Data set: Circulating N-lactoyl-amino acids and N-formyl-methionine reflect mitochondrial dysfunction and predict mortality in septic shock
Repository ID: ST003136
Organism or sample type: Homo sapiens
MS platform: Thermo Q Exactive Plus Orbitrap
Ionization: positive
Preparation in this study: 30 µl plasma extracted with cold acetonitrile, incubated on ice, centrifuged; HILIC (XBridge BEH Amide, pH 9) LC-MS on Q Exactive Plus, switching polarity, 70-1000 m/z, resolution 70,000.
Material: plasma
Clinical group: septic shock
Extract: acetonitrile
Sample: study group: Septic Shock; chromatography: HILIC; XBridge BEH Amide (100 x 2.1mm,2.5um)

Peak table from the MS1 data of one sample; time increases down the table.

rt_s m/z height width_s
304 98.060 2.2e5 7
304 233.113 1.9e5 5
304 221.025 1.6e5 15
304 116.757 1.5e5 6
304 501.199 1.5e5 13
304 136.037 1.4e5 6
304 374.035 1.3e5 8
304 655.260 1.1e5 12
304 394.153 8.3e4 14
304 398.125 6.0e4 15
305 145.097 7.8e5 6
305 221.042 5.5e5 7
305 230.114 3.3e5 6
305 177.087 3.2e5 8
305 288.085 3.1e5 5
305 294.155 2.9e5 8
305 418.132 2.6e5 7
305 145.108 2.4e5 6
305 142.086 2.1e5 9
305 251.037 2.0e5 5
305 187.071 2.0e5 5
305 403.142 2.0e5 19
305 98.035 1.9e5 7
305 180.069 1.7e5 13
305 505.294 1.1e5 7
305 581.259 1.0e5 8
305 217.118 9.7e4 8
305 830.259 9.2e4 9
305 218.092 8.4e4 8
306 136.076 1.1e6 12
306 174.124 1.1e6 6
306 254.139 1.1e6 6
306 481.132 1.0e6 19
306 165.055 9.5e5 12
306 118.123 6.9e5 10
306 567.278 5.3e5 5
306 116.080 4.7e5 10
306 123.044 4.1e5 10
306 488.179 2.6e5 5
306 466.197 2.0e5 9
306 129.055 1.9e5 6
306 147.065 1.5e5 5
306 626.353 1.5e5 8
306 388.133 1.1e5 9
306 188.071 9.8e4 15
306 89.035 7.2e4 14
306 104.053 7.2e4 8
307 240.095 8.6e5 5
307 203.043 7.7e5 13
307 391.102 6.3e5 16
307 161.129 6.0e5 20
307 243.095 4.6e5 5
307 509.163 4.5e5 5
307 174.087 4.4e5 20
307 280.104 4.2e5 3
307 169.058 3.6e5 8
307 236.095 3.3e5 7
307 220.118 3.2e5 7
307 709.357 3.0e5 7
307 504.207 2.8e5 7
307 261.088 2.7e5 15
307 714.313 2.5e5 3
307 91.054 2.4e5 17
307 300.130 2.3e5 5
307 85.040 2.2e5 39
307 227.084 2.2e5 15
307 126.055 2.0e5 8
307 390.105 1.9e5 16
307 133.032 1.9e5 9
307 203.102 1.4e5 16
307 477.151 1.4e5 10
307 99.044 1.3e5 9
307 203.034 1.3e5 10
307 187.079 9.9e4 13
307 95.049 8.8e4 10
307 201.984 8.1e4 6
307 219.061 7.7e4 5
308 119.016 1.0e6 8
308 86.096 9.6e5 21
308 150.077 5.7e5 6
308 218.114 4.5e5 5
308 239.106 3.3e5 9
308 331.129 3.2e5 9
308 221.113 3.1e5 5
308 144.066 3.0e5 9
308 201.087 3.0e5 5
308 179.043 3.0e5 9
308 186.076 2.9e5 7
308 155.043 2.1e5 3
308 275.081 1.9e5 8
308 454.601 1.8e5 5
308 207.098 1.4e5 6
308 283.117 1.3e5 7
308 224.113 1.2e5 17
308 529.143 1.2e5 7
308 96.044 1.1e5 21
308 148.047 1.0e5 5
308 128.107 9.0e4 19
308 139.050 8.0e4 13
310 145.050 1.1e6 9
310 225.047 1.0e6 15
310 111.055 9.1e5 14
310 203.061 6.1e5 14
310 163.060 5.9e5 9
310 133.061 5.9e5 3
310 177.033 5.8e5 5
310 115.050 4.8e5 5
310 428.192 4.6e5 6
310 183.085 4.6e5 12
310 116.114 4.0e5 13
310 130.050 4.0e5 21
310 554.144 4.0e5 6
310 87.044 3.8e5 6
310 81.045 3.3e5 13
310 238.074 2.1e5 5
310 119.049 2.1e5 10
310 109.029 2.0e5 8
310 175.071 1.8e5 8
310 207.066 1.7e5 13
310 396.150 1.6e5 8
310 210.073 1.3e5 14
310 203.152 1.3e5 10
310 202.957 1.3e5 14
310 519.101 1.1e5 9
310 216.098 9.8e4 5
310 386.146 9.5e4 8
310 591.314 9.2e4 7
310 392.166 8.7e4 7
310 208.972 8.6e4 10
310 408.180 8.4e4 12
310 82.053 8.4e4 10
311 517.063 1.1e6 5
311 318.131 8.0e5 5
311 89.042 7.8e5 8
311 162.076 6.6e5 17
311 370.064 6.5e5 5
311 151.070 6.5e5 7
311 127.039 6.1e5 8
311 150.058 5.8e5 12
311 97.028 5.4e5 9
311 102.045 3.7e5 7
311 168.096 3.3e5 12
311 203.114 2.6e5 8
311 169.080 2.4e5 9
311 365.105 2.2e5 9
311 371.125 2.0e5 5
311 339.038 1.8e5 12
311 160.061 1.6e5 10
311 144.982 1.6e5 17
311 185.103 1.5e5 7
311 158.045 1.4e5 5
311 337.142 1.4e5 15
311 246.145 1.3e5 5
311 115.049 1.3e5 7
311 334.093 1.2e5 7
311 479.203 1.2e5 9
311 214.119 1.1e5 9
311 150.086 1.1e5 12
311 205.097 1.1e5 15
311 201.044 9.2e4 41
311 243.134 6.2e4 12
311 76.039 6.1e4 13
312 317.056 6.4e5 14
312 269.074 4.5e5 6
312 120.081 3.6e5 19
312 246.170 2.6e5 6
312 133.059 1.6e5 9
312 178.071 1.3e5 8
312 196.082 1.2e5 9
312 291.119 1.1e5 14
312 248.089 8.3e4 6
312 158.081 7.6e4 13
312 145.061 7.2e4 14
312 301.118 6.5e4 9
313 254.088 1.0e6 6
313 132.066 9.9e5 6
313 574.084 7.9e5 6
313 397.122 6.8e5 17
313 80.050 6.3e5 35
313 80.948 4.3e5 10
313 245.150 2.7e5 19
313 285.116 2.5e5 5
313 105.068 2.2e5 5
313 188.092 1.9e5 15
313 396.126 1.7e5 16
313 269.137 1.6e5 8
313 273.101 1.6e5 6
313 218.139 1.5e5 5
313 203.068 1.4e5 10
313 390.139 1.4e5 15
313 415.133 1.0e5 8
313 223.081 8.3e4 7
313 146.980 7.3e4 15
313 111.020 6.3e4 6
314 277.090 1.1e6 6
314 276.070 4.4e5 6
314 448.194 4.1e5 3
314 197.053 4.0e5 9
314 221.063 3.9e5 16
314 164.092 3.3e5 9
314 283.140 3.1e5 5
314 104.075 2.4e5 4
314 82.945 2.0e5 10
314 404.049 1.7e5 8
314 254.099 1.7e5 5
314 313.046 1.5e5 7
314 255.120 1.3e5 4
314 169.058 1.2e5 5
314 313.101 9.7e4 5
314 206.102 6.8e4 7
315 132.077 1.1e6 5
315 230.096 8.6e5 6
315 366.116 7.9e5 4
315 252.078 7.8e5 4
315 291.106 6.0e5 4
315 343.064 4.2e5 5
315 240.061 3.9e5 6
315 190.107 3.6e5 8
315 191.103 2.6e5 6
315 202.069 2.3e5 8
315 307.026 2.2e5 8
315 147.113 1.8e5 11
315 208.118 1.2e5 5
315 224.095 1.1e5 16
315 175.119 1.1e5 30
315 289.071 1.1e5 19
315 112.051 1.0e5 7
315 306.137 9.3e4 5
315 97.040 7.8e4 12
315 110.060 6.5e4 9
315 242.068 5.8e4 6
315 124.039 5.4e4 15
317 344.134 1.2e6 6
317 205.118 1.2e6 6
317 308.141 9.1e5 5
317 215.139 6.8e5 20
317 350.154 6.0e5 6
317 128.071 5.7e5 8
317 202.082 5.4e5 5
317 156.077 3.6e5 14
317 235.025 3.4e5 7
317 170.092 2.9e5 20
317 110.071 2.6e5 7
317 194.102 2.4e5 8
317 208.100 1.9e5 6
317 358.222 1.8e5 6
317 271.092 1.6e5 5
317 249.085 1.5e5 8
317 227.139 1.5e5 7
317 424.197 1.2e5 6
317 192.102 1.0e5 8
317 136.037 9.0e4 5
317 136.062 8.9e4 7
317 133.097 8.4e4 13
317 203.139 8.1e4 8
317 418.157 7.1e4 14
318 191.018 7.6e5 5
318 120.066 7.1e5 7
318 302.142 5.2e5 5
318 334.140 5.0e5 5
318 245.161 4.9e5 6
318 100.076 4.1e5 22
318 193.064 3.8e5 5
318 304.158 3.0e5 8
318 403.057 2.9e5 8
318 265.105 2.8e5 7
318 176.092 2.2e5 7
318 592.318 1.7e5 5
318 227.103 1.3e5 14
318 106.551 1.2e5 5
318 213.123 1.1e5 7
318 503.279 8.3e4 6
318 72.044 8.3e4 12
318 358.064 7.5e4 6
318 172.097 5.9e4 12
318 195.032 5.6e4 6
318 279.159 5.3e4 9
318 119.086 5.2e4 14
318 217.155 5.1e4 6
319 233.063 1.1e6 6
319 267.120 6.2e5 6
319 388.074 6.1e5 6
319 370.064 4.9e5 6
319 432.064 3.9e5 6
319 146.081 2.3e5 15
319 218.060 1.1e5 5
319 213.043 1.1e5 7
319 342.191 1.0e5 6
319 226.155 8.1e4 5
320 230.186 6.6e5 8
320 194.118 5.6e5 23
320 88.076 4.7e5 14
320 306.155 3.7e5 5
320 93.065 3.7e5 5
320 381.028 3.6e5 6
320 117.066 2.8e5 5
320 277.097 2.7e5 5
320 75.055 2.6e5 9
320 317.111 2.5e5 5
320 283.094 1.8e5 5
320 175.144 1.7e5 5
320 252.143 1.6e5 6
320 125.071 1.5e5 19
320 187.144 1.5e5 5
320 76.076 9.4e4 6
320 104.992 8.5e4 7
320 190.119 7.7e4 5
320 176.128 5.3e4 5
321 160.108 7.4e5 6
321 143.082 7.4e5 5
321 160.097 7.0e5 5
321 407.221 3.3e5 5
321 279.048 3.0e5 4
321 375.099 2.9e5 7
321 159.077 2.4e5 5
321 131.082 1.7e5 5
321 221.042 1.1e5 11
321 99.067 6.9e4 5
321 130.159 5.0e4 8
322 78.956 1.8e5 6
322 218.043 1.5e5 6
324 204.042 8.1e5 4
324 198.053 4.5e5 5
324 282.903 3.2e5 8
324 281.090 7.4e4 6
325 136.934 1.1e6 9
325 179.982 8.0e5 5
325 267.111 6.9e5 15
325 263.003 4.4e5 7
325 277.959 3.7e5 4
325 242.079 1.7e5 9
325 191.982 1.2e5 5
326 122.925 1.0e6 13
326 138.919 9.8e5 17
326 256.982 8.0e5 7
326 112.896 7.6e5 13
326 668.737 5.2e5 8
326 166.951 5.1e5 7
326 332.817 4.8e5 15
326 274.910 4.5e5 9
326 570.762 4.2e5 8
326 376.806 4.0e5 15
326 356.855 3.6e5 8
326 557.080 3.2e5 5
326 169.961 2.9e5 7
326 94.926 2.5e5 13
326 572.761 2.3e5 14
326 430.794 2.1e5 9
326 179.877 1.9e5 16
326 414.762 1.7e5 7
326 670.717 1.7e5 15
326 182.888 1.5e5 13
326 148.940 1.5e5 6
326 365.087 1.4e5 12
326 136.070 1.4e5 14
326 180.966 1.2e5 15
326 481.168 1.2e5 4
326 212.956 9.9e4 9
326 634.740 9.6e4 5
326 323.024 9.0e4 5
326 574.740 8.8e4 6
326 196.961 8.6e4 7
326 351.100 7.9e4 6
327 374.809 1.1e6 15
327 434.867 1.0e6 8
327 234.905 9.7e5 12
327 414.897 9.6e5 8
327 318.879 9.5e5 12
327 472.786 8.2e5 15
327 276.850 8.0e5 14
327 194.905 7.3e5 13
327 630.782 7.0e5 8
327 428.796 5.0e5 15
327 136.994 4.9e5 5
327 804.673 4.8e5 7
327 512.874 4.6e5 7
327 532.806 4.5e5 14
327 121.923 4.5e5 14
327 84.911 4.4e5 14
327 766.712 4.1e5 9
327 474.784 4.1e5 14
327 632.783 3.8e5 13
327 610.851 3.8e5 7
327 432.851 3.7e5 13
327 176.882 3.6e5 15
327 686.727 3.6e5 6
327 687.725 3.5e5 6
327 138.933 3.3e5 8
327 586.812 3.3e5 12
327 618.771 3.2e5 6
327 706.695 3.1e5 7
327 834.691 3.0e5 6
327 624.749 3.0e5 7
327 220.942 2.9e5 15
327 737.714 2.9e5 6
327 785.701 2.8e5 6
327 736.714 2.8e5 6
327 964.679 2.7e5 6
327 514.833 2.6e5 10
327 526.773 2.5e5 6
